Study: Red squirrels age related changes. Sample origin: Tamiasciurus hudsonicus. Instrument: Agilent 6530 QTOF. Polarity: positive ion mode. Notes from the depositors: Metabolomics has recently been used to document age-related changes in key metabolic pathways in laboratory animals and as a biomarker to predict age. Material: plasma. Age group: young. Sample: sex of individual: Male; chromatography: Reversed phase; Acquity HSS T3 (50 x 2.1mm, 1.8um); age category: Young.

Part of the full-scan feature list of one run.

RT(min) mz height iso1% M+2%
23.16 364.763 6.6e3 - -
23.16 129.054 6.4e3 - -
23.16 71.086 5.9e3 - -
23.16 409.275 5.9e3 - -
23.16 377.322 4.9e3 - -
23.16 388.343 4.2e3 - -
23.16 147.066 4.1e3 - -
23.16 57.070 3.9e3 - -
23.16 246.162 2.9e3 - -
23.16 356.137 2.9e3 - -
23.16 823.639 2.4e3 - -
23.17 235.168 4.6e3 - -
23.17 181.119 4.3e3 - -
23.17 249.184 3.3e3 - -
23.18 405.332 3.4e3 - -
23.18 551.389 2.4e3 - -
23.19 513.325 1.0e4 32 -
23.19 468.402 5.5e3 - -
23.19 592.435 4.0e3 49 -
23.20 326.237 1.5e4 46 -
23.20 538.416 4.1e3 - -
23.20 401.340 3.4e3 - -
23.20 485.359 3.7e3 - -
23.20 581.433 2.8e3 - -
23.21 245.226 6.5e3 - -
23.21 369.352 6.2e3 30 -
23.21 860.594 5.8e3 - -
23.21 601.514 4.6e3 45 -
23.21 185.149 2.8e3 - -
23.21 786.599 2.6e3 - -
23.21 199.169 2.5e3 - -
23.22 309.245 8.8e3 - -
23.22 834.578 6.9e3 - -
23.22 815.570 4.4e3 - -
23.22 367.330 4.0e3 - -
23.22 375.293 4.0e3 - -
23.22 874.594 3.1e3 - -
23.23 856.570 1.2e4 53 -
23.23 380.228 1.1e4 - -
23.23 810.541 7.2e3 50 -
23.23 627.400 6.1e3 48 -
23.23 501.358 6.1e3 40 -
23.23 617.474 4.6e3 48 47
23.23 411.250 4.4e3 - -
23.23 483.353 3.7e3 - -
23.23 659.441 3.2e3 51 -
23.23 514.359 2.4e3 - -
23.24 613.440 1.3e4 42 -
23.24 701.547 1.0e4 53 24
23.24 421.256 9.5e3 - -
23.24 546.358 8.9e3 - -
23.24 467.208 8.2e3 32 -
23.24 369.234 7.6e3 - -
23.24 444.256 7.1e3 - -
23.24 366.229 7.1e3 37 -
23.24 862.559 6.8e3 60 -
23.24 878.553 6.3e3 56 -
23.24 880.562 5.6e3 60 -
23.24 864.573 5.2e3 59 45
23.24 896.582 5.0e3 - -
23.24 824.549 4.2e3 59 42
23.24 615.446 4.0e3 - -
23.24 682.524 4.0e3 - -
23.24 875.696 3.9e3 - -
23.24 518.328 3.8e3 - -
23.24 808.575 3.6e3 - -
23.24 929.742 3.5e3 - -
23.24 381.219 3.3e3 - -
23.24 882.582 3.3e3 - -
23.24 631.428 3.3e3 44 -
23.24 691.480 3.2e3 - -
23.24 856.739 3.1e3 56 -
23.24 683.523 3.0e3 - -
23.24 391.214 2.9e3 - -
23.24 203.144 2.9e3 - -
23.24 849.699 2.5e3 - -
23.24 635.450 2.5e3 - -
23.24 465.356 2.5e3 - -
23.24 780.544 2.5e3 - -
23.24 937.739 2.4e3 56 -
23.24 804.551 2.4e3 - -
23.24 661.457 2.4e3 - -
23.24 612.432 2.4e3 - -
23.24 609.487 2.3e3 - -
23.24 782.557 2.3e3 - -
23.25 182.630 9.1e3 32 -
23.25 399.256 6.4e3 - -
23.25 880.570 4.5e3 75 -
23.25 672.481 4.4e3 - -
23.25 477.354 4.0e3 - -
23.25 899.707 3.8e3 - -
23.25 496.334 3.7e3 - -
23.25 448.277 3.7e3 - -
23.25 390.334 3.6e3 - -
23.25 647.462 3.3e3 57 -
23.25 475.330 3.2e3 - -
23.25 673.480 3.1e3 - -
23.25 863.705 3.0e3 70 -
23.25 686.458 2.9e3 - -
23.25 440.276 2.7e3 - -
